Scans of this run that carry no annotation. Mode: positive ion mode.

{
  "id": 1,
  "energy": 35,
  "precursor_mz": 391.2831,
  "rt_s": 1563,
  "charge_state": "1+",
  "mz_values": [149.0937, 167.0024, 260.1341, 261.8783, 279.9184],
  "intensity_values": [6044, 7035, 9999, 5908, 8329]
}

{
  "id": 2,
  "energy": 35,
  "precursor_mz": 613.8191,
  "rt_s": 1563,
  "mz_values": [578.5495],
  "intensity_values": [9999]
}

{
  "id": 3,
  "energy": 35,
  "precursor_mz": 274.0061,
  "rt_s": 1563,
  "mz_values": [227.9327, 234.6971, 256.2622],
  "intensity_values": [9999, 4577, 7270]
}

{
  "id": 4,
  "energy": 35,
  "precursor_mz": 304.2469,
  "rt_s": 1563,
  "mz_values": [218.9627, 241.2263, 262.7785, 263.9142, 276.3220, 282.2300, 286.7641],
  "intensity_values": [1193, 1802, 9999, 1672, 909, 4565, 4711]
}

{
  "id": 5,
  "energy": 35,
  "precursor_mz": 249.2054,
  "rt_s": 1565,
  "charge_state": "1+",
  "mz_values": [100.8539, 114.9194, 117.0447, 172.9021, 174.9653, 193.0013, 203.1900, 230.9942, 234.0669],
  "intensity_values": [506, 1838, 1330, 9999, 721, 265, 342, 698, 277]
}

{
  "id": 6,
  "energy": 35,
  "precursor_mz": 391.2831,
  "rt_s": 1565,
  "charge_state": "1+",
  "mz_values": [148.9186, 149.9043, 166.9387, 279.1296, 279.9752, 341.8972],
  "intensity_values": [9999, 6249, 3752, 2617, 2035, 4033]
}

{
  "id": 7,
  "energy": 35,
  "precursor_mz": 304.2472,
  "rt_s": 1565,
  "mz_values": [248.0878, 262.9471, 263.8584, 276.8156, 286.1798, 286.9311],
  "intensity_values": [1492, 3623, 2423, 630, 2273, 9999]
}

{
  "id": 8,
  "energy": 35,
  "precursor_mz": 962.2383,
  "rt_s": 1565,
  "mz_values": [552.5417, 701.5599, 947.5136],
  "intensity_values": [2475, 2502, 9999]
}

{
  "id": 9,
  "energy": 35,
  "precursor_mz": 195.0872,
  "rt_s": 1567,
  "mz_values": [133.0874, 138.0292, 150.8898, 153.8463, 176.8987],
  "intensity_values": [1057, 9999, 296, 699, 672]
}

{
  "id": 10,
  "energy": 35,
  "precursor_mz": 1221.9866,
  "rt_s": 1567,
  "mz_values": [544.5785, 749.9890, 766.0438, 778.8679, 858.1355, 866.2155, 867.0046, 878.2970, 879.2639, 969.9126, 977.9585, 979.2913, 990.1093, 990.7350, 1089.9419, 1090.7062, 1091.4637, 1191.0924],
  "intensity_values": [601, 351, 661, 330, 1323, 665, 1318, 4733, 1362, 1866, 709, 371, 9999, 931, 9765, 1067, 4206, 1223]
}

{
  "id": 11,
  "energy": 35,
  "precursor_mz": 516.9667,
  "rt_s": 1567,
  "mz_values": [169.0535],
  "intensity_values": [9999]
}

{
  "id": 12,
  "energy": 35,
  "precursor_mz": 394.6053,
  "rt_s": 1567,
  "mz_values": [262.7343],
  "intensity_values": [9999]
}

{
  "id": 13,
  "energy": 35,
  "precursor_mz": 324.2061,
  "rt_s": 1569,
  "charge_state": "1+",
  "mz_values": [212.0824, 268.1915],
  "intensity_values": [753, 9999]
}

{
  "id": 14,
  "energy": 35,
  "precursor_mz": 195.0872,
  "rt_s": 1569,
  "mz_values": [118.9211, 133.0455, 138.0556, 148.9898, 151.1081, 177.0542],
  "intensity_values": [321, 242, 9999, 211, 237, 832]
}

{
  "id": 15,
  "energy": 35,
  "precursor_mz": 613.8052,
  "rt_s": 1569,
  "mz_values": [551.3371, 557.2943],
  "intensity_values": [9999, 3654]
}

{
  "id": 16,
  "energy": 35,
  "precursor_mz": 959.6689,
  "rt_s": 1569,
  "mz_values": [368.8284, 529.3642],
  "intensity_values": [9999, 933]
}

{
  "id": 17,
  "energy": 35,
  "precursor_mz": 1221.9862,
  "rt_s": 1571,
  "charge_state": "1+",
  "mz_values": [442.9229, 653.7346, 666.1354, 878.1676, 879.4442, 889.8810, 978.0303, 990.2997, 1090.0151, 1090.9000],
  "intensity_values": [832, 1114, 877, 2860, 1113, 1345, 1584, 4491, 3106, 9999]
}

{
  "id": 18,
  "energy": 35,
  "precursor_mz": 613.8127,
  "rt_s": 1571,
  "mz_values": [477.3356, 529.1791, 567.0513, 567.8287, 601.1949],
  "intensity_values": [6762, 9999, 4057, 7255, 2998]
}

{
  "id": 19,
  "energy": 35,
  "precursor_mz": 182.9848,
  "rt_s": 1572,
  "mz_values": [141.9562],
  "intensity_values": [9999]
}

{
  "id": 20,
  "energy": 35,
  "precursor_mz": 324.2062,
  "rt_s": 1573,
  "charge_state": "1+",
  "mz_values": [212.0885, 268.2141],
  "intensity_values": [370, 9999]
}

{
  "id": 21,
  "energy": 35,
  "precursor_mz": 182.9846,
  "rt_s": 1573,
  "mz_values": [141.9083, 164.8609],
  "intensity_values": [9999, 389]
}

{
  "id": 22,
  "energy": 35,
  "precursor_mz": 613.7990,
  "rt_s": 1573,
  "mz_values": [501.1038, 611.7066],
  "intensity_values": [9999, 8564]
}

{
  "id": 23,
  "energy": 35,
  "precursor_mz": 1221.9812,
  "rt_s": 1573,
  "mz_values": [431.7732, 666.2893, 766.0649, 778.2881, 836.1508, 857.8971, 878.2299, 890.1490, 970.2306, 978.0160, 980.3057, 990.0293, 991.1377, 1090.1292, 1091.3054, 1221.9977],
  "intensity_values": [2494, 1985, 1227, 3100, 1011, 795, 2491, 867, 1661, 810, 707, 9237, 1083, 9999, 2678, 1120]
}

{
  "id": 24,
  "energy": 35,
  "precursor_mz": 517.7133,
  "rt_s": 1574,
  "mz_values": [193.1021],
  "intensity_values": [9999]
}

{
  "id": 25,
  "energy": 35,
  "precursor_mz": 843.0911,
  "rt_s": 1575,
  "mz_values": [547.8785],
  "intensity_values": [9999]
}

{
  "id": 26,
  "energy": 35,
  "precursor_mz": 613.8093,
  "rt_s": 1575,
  "mz_values": [341.2675, 519.9753, 585.7133, 593.2677],
  "intensity_values": [3752, 1146, 9999, 5942]
}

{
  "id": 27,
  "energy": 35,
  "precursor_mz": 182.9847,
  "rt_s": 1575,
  "mz_values": [141.8307, 164.9512],
  "intensity_values": [9999, 242]
}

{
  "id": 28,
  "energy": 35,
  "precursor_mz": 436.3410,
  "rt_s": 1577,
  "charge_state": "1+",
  "mz_values": [391.1299, 395.1372, 414.1454, 417.8868],
  "intensity_values": [9999, 300, 877, 337]
}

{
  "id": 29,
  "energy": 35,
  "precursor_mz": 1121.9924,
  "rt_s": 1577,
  "mz_values": [568.4344, 666.0217, 752.1667, 766.0635, 777.8719, 779.0909, 790.2087, 790.9244, 858.2822, 878.0200, 890.1611, 891.1857, 970.1646, 989.9963, 990.9929],
  "intensity_values": [312, 1121, 1068, 2459, 1299, 662, 511, 297, 1825, 2003, 5200, 589, 1467, 9999, 1817]
}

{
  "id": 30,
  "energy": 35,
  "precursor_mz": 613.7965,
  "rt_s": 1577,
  "mz_values": [268.1170, 358.0728, 498.1697, 534.2424, 585.6212, 595.7933, 604.1248],
  "intensity_values": [4074, 6508, 2042, 1538, 9999, 6303, 7050]
}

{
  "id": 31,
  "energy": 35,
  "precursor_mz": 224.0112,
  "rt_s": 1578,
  "mz_values": [165.1543, 177.9354, 181.8376, 182.9650, 200.7778, 206.1287, 207.0367, 208.0697, 208.8008],
  "intensity_values": [212, 305, 235, 9999, 244, 933, 4126, 1243, 252]
}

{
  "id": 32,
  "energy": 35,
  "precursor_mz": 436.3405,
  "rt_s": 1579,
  "mz_values": [326.0651, 355.9722, 390.9966, 394.4016, 419.0604],
  "intensity_values": [263, 934, 9999, 762, 755]
}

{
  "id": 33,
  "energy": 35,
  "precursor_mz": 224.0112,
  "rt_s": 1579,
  "mz_values": [154.9785, 179.8979, 182.8724, 193.1716, 207.0223],
  "intensity_values": [250, 550, 9999, 2021, 3662]
}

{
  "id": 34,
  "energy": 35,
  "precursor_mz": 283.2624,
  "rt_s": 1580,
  "mz_values": [123.1040, 128.8886, 151.1711, 155.0744, 162.9130, 169.1317, 176.9195, 241.0465, 241.9360, 265.2624],
  "intensity_values": [272, 269, 382, 784, 225, 474, 873, 763, 1034, 9999]
}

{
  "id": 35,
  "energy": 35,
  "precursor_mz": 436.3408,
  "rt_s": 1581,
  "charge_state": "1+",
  "mz_values": [166.8057, 257.2497, 390.9962, 394.8470],
  "intensity_values": [410, 216, 9999, 421]
}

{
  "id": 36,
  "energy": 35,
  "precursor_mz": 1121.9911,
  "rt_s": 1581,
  "mz_values": [535.9382, 553.9977, 578.0967, 666.0369, 667.2889, 745.9211, 766.1228, 778.0964, 859.1218, 878.1368, 879.2216, 890.1592, 892.1006, 930.1093, 970.0328, 990.0518, 990.8673, 1076.5730],
  "intensity_values": [512, 1284, 747, 576, 847, 1676, 304, 1858, 423, 4294, 944, 6733, 906, 610, 593, 9999, 796, 376]
}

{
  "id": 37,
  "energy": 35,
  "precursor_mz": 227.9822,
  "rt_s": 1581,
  "mz_values": [122.9951, 130.0837, 186.9083, 209.1256, 209.9115, 211.0909],
  "intensity_values": [336, 311, 9999, 270, 341, 233]
}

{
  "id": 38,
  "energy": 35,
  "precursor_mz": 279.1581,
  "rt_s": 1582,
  "mz_values": [112.9364, 149.0726, 166.8859, 204.8598, 234.9780, 237.0780, 237.9696, 261.0818],
  "intensity_values": [476, 509, 390, 9999, 319, 958, 627, 790]
}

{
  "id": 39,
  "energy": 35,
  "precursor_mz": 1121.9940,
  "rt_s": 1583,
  "mz_values": [414.7552, 505.5076, 554.9655, 622.1482, 666.2614, 777.8632, 778.9392, 790.3813, 878.0262, 879.3114, 890.1903, 891.1166, 978.7904, 990.1750, 991.1844, 1108.4187],
  "intensity_values": [2192, 1187, 865, 696, 476, 1482, 3296, 1202, 3120, 2126, 4399, 1872, 2264, 9999, 2135, 559]
}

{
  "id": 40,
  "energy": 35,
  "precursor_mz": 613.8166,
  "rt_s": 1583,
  "mz_values": [283.8848],
  "intensity_values": [9999]
}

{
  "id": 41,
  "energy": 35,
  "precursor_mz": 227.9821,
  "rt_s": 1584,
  "mz_values": [132.9081, 186.9129, 204.8809],
  "intensity_values": [1222, 9999, 1537]
}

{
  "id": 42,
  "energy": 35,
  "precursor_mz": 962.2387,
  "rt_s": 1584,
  "mz_values": [941.6458],
  "intensity_values": [9999]
}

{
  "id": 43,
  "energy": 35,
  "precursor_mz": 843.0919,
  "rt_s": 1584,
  "mz_values": [505.0227, 767.0154],
  "intensity_values": [3930, 9999]
}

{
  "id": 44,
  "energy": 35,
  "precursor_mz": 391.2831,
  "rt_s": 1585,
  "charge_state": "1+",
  "mz_values": [112.9645, 148.9565, 149.9929, 167.0212, 167.8687, 254.7265, 264.0561, 278.8082, 279.9738, 291.0929, 302.9204, 351.0399, 374.0322, 374.7949, 378.2306, 382.6576],
  "intensity_values": [415, 9999, 4445, 3908, 1523, 419, 291, 1883, 6752, 541, 1116, 354, 459, 769, 2230, 1101]
}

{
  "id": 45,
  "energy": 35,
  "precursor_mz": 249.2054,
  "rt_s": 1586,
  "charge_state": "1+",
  "mz_values": [114.8675, 126.8647, 153.0423, 172.9304, 174.7967, 203.1164, 208.0891, 209.0189, 231.0151],
  "intensity_values": [6811, 467, 679, 9999, 1654, 452, 518, 410, 843]
}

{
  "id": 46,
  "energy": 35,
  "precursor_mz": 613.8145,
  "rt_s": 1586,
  "mz_values": [530.1046, 566.9065, 569.1578, 573.2487, 583.3029, 594.5637],
  "intensity_values": [5439, 1664, 2466, 1246, 1245, 9999]
}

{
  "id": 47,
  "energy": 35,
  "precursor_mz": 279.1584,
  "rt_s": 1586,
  "mz_values": [149.1326, 205.0063, 206.8759, 222.9914, 250.8914, 261.2391],
  "intensity_values": [642, 9999, 410, 2325, 231, 1800]
}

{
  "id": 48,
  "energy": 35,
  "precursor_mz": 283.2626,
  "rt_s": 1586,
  "mz_values": [95.0694, 137.1633, 173.0143, 184.9784, 236.8601, 247.2392, 265.1461, 266.0002],
  "intensity_values": [554, 209, 293, 859, 646, 3359, 9999, 464]
}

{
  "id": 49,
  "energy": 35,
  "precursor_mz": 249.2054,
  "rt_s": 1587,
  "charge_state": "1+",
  "mz_values": [100.8814, 114.9880, 116.8765, 172.8911, 193.1336, 207.0711, 207.7757, 209.0767, 225.1752, 230.9541],
  "intensity_values": [257, 3281, 1173, 9999, 553, 383, 242, 471, 414, 1710]
}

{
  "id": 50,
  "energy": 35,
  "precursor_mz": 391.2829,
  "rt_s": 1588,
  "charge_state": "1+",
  "mz_values": [145.0156, 148.0885, 149.0171, 150.0007, 167.0787, 224.2838, 230.7671, 261.2240, 261.9620, 278.9161, 279.9360, 336.0248, 346.2725, 347.0321, 351.1808, 365.0504, 365.8031, 375.3138],
  "intensity_values": [498, 644, 9999, 3820, 1992, 643, 409, 1822, 1542, 2162, 6220, 988, 319, 464, 232, 839, 1042, 290]
}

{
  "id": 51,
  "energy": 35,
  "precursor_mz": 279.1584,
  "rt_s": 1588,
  "mz_values": [123.9981, 148.9109, 166.7967, 195.1944, 204.2339, 204.8515, 223.1737, 237.9641, 249.0992, 261.1121],
  "intensity_values": [249, 2179, 2004, 279, 1346, 9999, 496, 1538, 519, 356]
}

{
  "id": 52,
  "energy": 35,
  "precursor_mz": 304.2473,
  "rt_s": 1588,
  "mz_values": [150.1931, 172.0448, 199.0268, 205.0218, 218.9395, 242.9476, 245.0203, 258.9206, 260.2012, 262.8345, 263.8889, 277.1461, 280.7827, 286.7412, 291.8535],
  "intensity_values": [299, 207, 286, 312, 429, 287, 247, 1528, 558, 4233, 727, 487, 1297, 9999, 454]
}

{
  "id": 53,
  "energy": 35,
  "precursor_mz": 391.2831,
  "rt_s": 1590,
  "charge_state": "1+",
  "mz_values": [148.9921, 150.0605, 166.9837, 167.8222, 261.1257, 261.7877, 280.1505, 311.8689, 335.1631, 347.3608, 355.9012, 383.4083],
  "intensity_values": [9999, 5634, 3401, 2328, 1960, 4240, 1915, 379, 1071, 2232, 1305, 1792]
}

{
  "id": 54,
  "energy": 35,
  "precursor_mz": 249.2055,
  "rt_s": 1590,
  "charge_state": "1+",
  "mz_values": [116.9422, 132.9458, 172.9505, 175.0238, 204.8075, 213.1457, 231.0677],
  "intensity_values": [871, 231, 9999, 500, 222, 326, 1165]
}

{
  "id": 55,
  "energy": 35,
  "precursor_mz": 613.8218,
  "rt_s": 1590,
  "mz_values": [358.2134, 509.4726, 529.4775, 577.8266, 583.4651, 596.0179],
  "intensity_values": [4113, 7939, 7934, 9999, 6767, 2363]
}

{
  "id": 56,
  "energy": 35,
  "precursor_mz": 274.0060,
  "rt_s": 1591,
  "mz_values": [163.0651, 193.1303, 204.9458, 243.1176, 253.1375, 256.2879, 257.0893, 259.0355],
  "intensity_values": [3820, 3498, 4414, 1970, 2571, 9999, 7743, 3786]
}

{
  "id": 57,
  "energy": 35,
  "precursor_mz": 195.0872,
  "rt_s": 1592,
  "mz_values": [133.0151, 138.0357, 154.0182, 176.9949],
  "intensity_values": [277, 9999, 424, 599]
}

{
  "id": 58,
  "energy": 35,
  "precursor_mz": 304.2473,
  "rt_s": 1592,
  "mz_values": [134.0115, 206.0131, 233.1963, 257.9908, 258.9318, 262.2422, 262.9226, 263.8239, 283.3170, 286.7883],
  "intensity_values": [397, 478, 690, 2851, 1423, 768, 5795, 1572, 618, 9999]
}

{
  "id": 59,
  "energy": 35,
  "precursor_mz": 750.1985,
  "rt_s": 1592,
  "mz_values": [629.7960, 657.3073],
  "intensity_values": [2610, 9999]
}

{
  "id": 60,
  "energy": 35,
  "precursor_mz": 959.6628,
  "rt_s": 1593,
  "mz_values": [834.2670, 841.4172],
  "intensity_values": [5444, 9999]
}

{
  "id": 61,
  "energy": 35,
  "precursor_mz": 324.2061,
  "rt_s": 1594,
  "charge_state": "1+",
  "mz_values": [268.1313],
  "intensity_values": [9999]
}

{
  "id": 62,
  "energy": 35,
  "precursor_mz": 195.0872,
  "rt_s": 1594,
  "mz_values": [88.9725, 110.0038, 132.9106, 137.9346, 151.0101, 153.8090, 163.0249, 177.0747],
  "intensity_values": [290, 258, 635, 9999, 388, 633, 285, 445]
}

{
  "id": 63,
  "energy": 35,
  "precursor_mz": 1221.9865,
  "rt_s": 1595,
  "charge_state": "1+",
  "mz_values": [365.3952, 567.2791, 667.1079, 668.1599, 865.9858, 878.2903, 879.1738, 890.1670, 890.9939, 970.3627, 978.4695, 979.2573, 990.1917, 1089.9690, 1090.9463, 1185.7332],
  "intensity_values": [3586, 648, 884, 1312, 7768, 3286, 774, 2517, 2289, 4677, 1936, 2644, 4394, 9999, 2597, 4516]
}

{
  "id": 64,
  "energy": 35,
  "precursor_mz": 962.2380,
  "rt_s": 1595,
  "mz_values": [342.0185, 852.1650, 900.2861, 912.4705],
  "intensity_values": [3672, 3767, 6591, 9999]
}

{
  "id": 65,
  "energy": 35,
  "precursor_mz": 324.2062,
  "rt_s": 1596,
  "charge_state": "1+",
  "mz_values": [212.1324, 268.2371],
  "intensity_values": [252, 9999]
}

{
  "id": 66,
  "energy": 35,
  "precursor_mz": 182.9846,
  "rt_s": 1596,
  "mz_values": [141.8277],
  "intensity_values": [9999]
}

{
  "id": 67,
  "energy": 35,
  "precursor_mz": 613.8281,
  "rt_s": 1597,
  "mz_values": [355.0576, 425.0957, 544.2244, 596.2368],
  "intensity_values": [2993, 9999, 5327, 7460]
}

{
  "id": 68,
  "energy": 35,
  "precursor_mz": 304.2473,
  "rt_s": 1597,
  "mz_values": [165.9041, 218.9667, 243.9193, 262.8836, 287.0352],
  "intensity_values": [9999, 5346, 2673, 7177, 5595]
}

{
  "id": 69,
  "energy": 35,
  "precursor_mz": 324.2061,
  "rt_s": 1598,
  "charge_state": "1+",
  "mz_values": [212.1072, 268.2381],
  "intensity_values": [301, 9999]
}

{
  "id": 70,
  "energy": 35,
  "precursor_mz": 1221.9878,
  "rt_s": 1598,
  "mz_values": [443.2526, 535.5815, 555.2426, 575.1456, 666.2437, 675.2203, 735.2341, 767.1608, 878.2047, 890.1534, 891.1499, 957.6716, 978.0217, 990.0234, 990.8940, 1089.9941, 1091.0620, 1152.3408],
  "intensity_values": [539, 556, 366, 729, 1330, 392, 570, 841, 2318, 1455, 825, 473, 3547, 9999, 648, 9901, 435, 415]
}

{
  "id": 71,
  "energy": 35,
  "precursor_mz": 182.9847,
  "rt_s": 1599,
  "mz_values": [141.8217, 159.5186],
  "intensity_values": [9999, 268]
}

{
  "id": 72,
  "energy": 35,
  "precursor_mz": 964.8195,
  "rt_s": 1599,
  "mz_values": [946.3638],
  "intensity_values": [9999]
}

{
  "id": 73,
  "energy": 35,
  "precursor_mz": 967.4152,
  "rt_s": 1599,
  "mz_values": [268.0219, 929.8520, 958.6104],
  "intensity_values": [5976, 5390, 9999]
}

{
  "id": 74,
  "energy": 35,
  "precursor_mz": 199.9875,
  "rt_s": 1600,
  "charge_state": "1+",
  "mz_values": [158.8769],
  "intensity_values": [9999]
}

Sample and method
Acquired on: LTQ-FT (Thermo Fisher Scientific)
Sample: blank injection
Title: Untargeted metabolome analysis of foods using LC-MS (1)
